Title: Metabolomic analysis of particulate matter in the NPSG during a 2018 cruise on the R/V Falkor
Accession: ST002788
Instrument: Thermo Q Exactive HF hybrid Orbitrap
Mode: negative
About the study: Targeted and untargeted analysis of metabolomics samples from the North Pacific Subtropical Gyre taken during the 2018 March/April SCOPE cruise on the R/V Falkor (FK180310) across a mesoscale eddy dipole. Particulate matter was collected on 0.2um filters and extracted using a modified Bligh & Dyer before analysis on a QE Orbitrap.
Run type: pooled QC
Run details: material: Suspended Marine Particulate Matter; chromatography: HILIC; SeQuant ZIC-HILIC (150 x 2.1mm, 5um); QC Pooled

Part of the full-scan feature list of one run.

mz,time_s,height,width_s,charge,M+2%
134.071,186,1.4e5,7,-,-
149.046,186,1.1e5,9,-,-
114.935,187,7.2e5,5,-,-
249.098,189,1.2e5,12,-,-
431.229,189,1.0e5,17,-,-
61.027,190,3.0e5,20,-,-
149.994,190,2.7e5,130,-,-
60.870,191,6.2e5,13,-,-
261.097,191,2.0e5,17,-,-
169.069,191,1.7e5,21,-,-
373.187,191,1.5e5,29,-,-
285.135,191,1.1e5,15,-,-
290.133,194,1.4e5,15,-,-
139.076,194,1.2e5,13,-,-
100.039,194,1.2e5,25,-,-
181.958,194,9.5e4,7,-,-
257.140,195,1.9e5,31,-,-
215.165,195,1.7e5,19,-,-
261.135,195,1.3e5,7,-,-
345.156,195,1.1e5,12,-,-
87.044,196,4.7e5,177,-,-
61.010,196,1.8e5,19,-,-
117.055,196,1.2e5,20,-,-
72.008,196,1.0e5,8,-,-
185.118,197,9.9e4,13,-,-
299.114,198,1.1e5,4,-,-
349.188,198,1.1e5,8,-,-
319.140,198,9.9e4,12,-,-
257.939,199,1.2e5,9,-,-
151.039,199,1.0e5,8,-,-
305.125,200,1.8e5,65,-,-
123.055,201,3.4e5,22,-,-
331.140,201,1.6e5,9,-,-
239.140,201,1.5e5,9,-,-
71.013,201,1.3e5,13,-,-
205.160,201,1.1e5,10,-,-
169.086,201,8.9e4,10,-,-
60.980,202,2.0e5,13,-,-
61.010,202,1.6e5,9,-,-
99.019,203,1.7e5,22,-,-
96.008,203,1.3e5,11,-,-
61.027,204,2.8e5,13,-,-
122.035,204,2.0e5,13,-,-
311.169,204,1.7e5,24,-,-
260.123,204,1.3e5,19,-,-
60.016,204,1.3e5,28,-,-
277.166,204,1.0e5,13,-,-
93.008,205,1.6e5,14,-,-
125.035,205,1.4e5,20,-,-
206.950,205,1.2e5,10,-,-
150.055,205,1.1e5,9,-,-
148.924,205,9.4e4,9,-,-
166.050,205,9.1e4,7,-,-
60.870,206,7.1e5,11,-,-
334.159,206,9.6e4,7,-,-
61.004,207,1.9e5,32,-,-
74.024,207,1.4e5,36,-,-
165.019,208,1.3e5,18,-,-
150.922,208,1.2e5,10,-,-
194.076,209,2.1e5,22,-,-
345.156,209,1.3e5,9,-,-
262.908,210,9.1e4,16,-,-
168.004,211,1.5e5,33,-,-
60.978,211,1.3e5,7,-,-
301.130,211,1.3e5,49,-,-
189.113,211,1.3e5,18,-,-
153.091,211,1.1e5,8,-,-
139.031,212,3.6e5,20,-,-
95.024,212,2.4e5,5,-,-
134.046,213,6.9e5,30,-,-
227.455,213,2.2e5,17,-,-
301.166,213,1.2e5,22,-,-
365.182,213,1.2e5,9,-,-
181.958,213,9.6e4,8,-,-
61.027,214,2.9e5,60,-,-
199.134,214,1.6e5,11,-,-
373.187,214,1.2e5,16,-,-
285.135,214,1.2e5,21,-,-
290.133,214,1.0e5,9,-,-
185.118,215,1.5e5,8,-,-
319.141,215,1.2e5,9,-,-
61.009,216,1.9e5,11,-,-
60.016,216,1.4e5,20,-,-
363.167,216,1.4e5,24,-,-
182.955,216,1.2e5,13,-,-
418.867,217,1.3e5,8,-,-
225.113,217,1.1e5,16,-,-
110.975,218,2.5e5,14,-,-
60.979,218,1.9e5,25,-,-
123.044,220,8.9e4,6,-,-
105.045,220,4.3e5,4,-,-
130.040,220,4.3e5,9,-,-
134.035,220,3.9e5,7,-,-
129.018,220,3.7e5,298,-,-
157.051,220,3.3e5,11,-,-
115.039,220,2.7e5,125,-,-
90.009,220,1.8e5,12,-,-
247.119,220,1.6e5,47,-,-
138.019,220,1.6e5,16,-,-
261.135,220,1.1e5,21,-,-
117.018,220,9.3e4,9,-,-
91.029,221,6.9e5,11,-,-
120.056,221,4.8e5,11,-,-
121.051,221,3.7e5,5,-,-
118.040,221,3.2e5,10,-,-
171.067,221,3.1e5,12,-,-
133.051,221,2.9e5,10,-,-
111.055,221,1.9e5,26,-,-
144.056,221,1.7e5,35,-,-
96.056,221,1.7e5,8,-,-
96.008,221,9.5e4,5,-,-
65.013,222,5.3e5,4,-,-
92.024,222,4.9e5,5,-,-
163.062,222,3.6e5,16,-,-
148.051,222,3.4e5,11,-,-
122.035,222,2.4e5,8,-,-
110.035,222,2.0e5,18,-,-
303.903,222,1.6e5,8,-,-
108.019,222,1.5e5,11,-,-
135.067,222,1.1e5,8,-,-
121.040,222,1.1e5,11,-,-
277.166,222,1.1e5,12,-,-
117.055,224,1.6e5,91,-,-
336.889,224,1.3e5,14,-,-
169.050,224,1.2e5,5,-,-
198.078,225,1.7e5,17,-,-
363.167,225,1.3e5,8,-,-
261.098,226,1.1e5,32,-,-
82.029,227,5.0e5,10,-,-
138.066,227,1.8e5,15,-,-
93.008,227,1.7e5,11,-,-
301.130,227,1.2e5,6,-,-
239.140,227,1.0e5,10,-,-
263.114,228,1.6e5,15,-,-
97.040,228,1.1e5,16,-,-
60.974,229,2.0e5,59,-,-
154.947,229,1.4e5,23,-,-
185.118,229,1.0e5,23,-,-
113.035,229,9.9e4,5,-,-
169.086,230,1.7e5,7,-,-
84.950,230,1.1e5,11,-,-
319.140,230,1.0e5,4,-,-
82.953,230,2.7e5,19,-,-
299.114,230,1.4e5,17,-,-
181.958,231,1.1e5,8,-,-
132.983,231,9.6e4,19,-,-
137.044,233,1.5e5,15,-,-
311.169,233,1.4e5,35,-,-
96.008,233,1.3e5,13,-,-
124.998,234,1.7e5,21,-,-
345.156,234,1.6e5,19,-,-
182.955,234,1.2e5,36,-,-
123.044,234,1.0e5,15,-,-
105.935,234,9.2e4,17,-,-
151.039,234,9.0e4,8,-,-
61.010,235,1.9e5,6,-,-
245.140,235,1.6e5,37,-,-
96.969,235,1.3e5,8,-,-
301.166,235,1.2e5,11,-,-
262.908,235,1.1e5,12,-,-
61.027,236,1.9e5,6,-,-
227.453,236,1.5e5,9,-,-
60.982,237,6.3e5,12,-,-
93.000,237,4.3e5,9,-,-
331.177,237,2.0e5,33,-,-
257.939,237,1.5e5,8,-,-
150.055,237,1.5e5,11,-,-
261.135,237,1.2e5,20,-,-
213.149,238,5.7e5,237,-,-
213.113,238,1.0e5,6,-,-
200.173,239,1.6e5,108,-,-
180.090,239,1.1e5,11,-,-
61.002,239,6.3e5,4,-,-
247.119,240,1.7e5,39,-,-
562.875,240,1.5e5,20,-,-
336.889,240,1.2e5,15,-,-
319.141,240,1.2e5,6,-,-
356.885,240,1.0e5,8,-,-
100.039,242,1.3e5,46,-,-
235.082,242,1.1e5,11,-,-
141.965,242,8.9e4,17,-,-
131.035,243,3.7e5,5,-,-
147.066,243,2.6e5,4,-,-
325.185,243,1.1e5,15,-,-
95.024,244,1.6e5,7,-,-
405.214,245,1.2e5,40,-,-
149.046,245,9.9e4,7,-,-
114.935,246,6.5e5,5,-,-
180.093,246,1.9e5,17,-,-
336.328,246,1.7e5,26,-,-
331.140,246,1.4e5,26,-,-
301.130,246,1.3e5,21,-,-
303.903,246,9.7e4,13,-,-
89.023,247,1.9e5,21,-,-
60.979,247,1.7e5,24,-,-
166.050,247,1.4e5,19,-,-
137.940,247,1.3e5,8,-,-
290.133,248,1.4e5,11,-,-
373.187,248,1.4e5,37,-,-
277.166,248,1.3e5,19,-,-
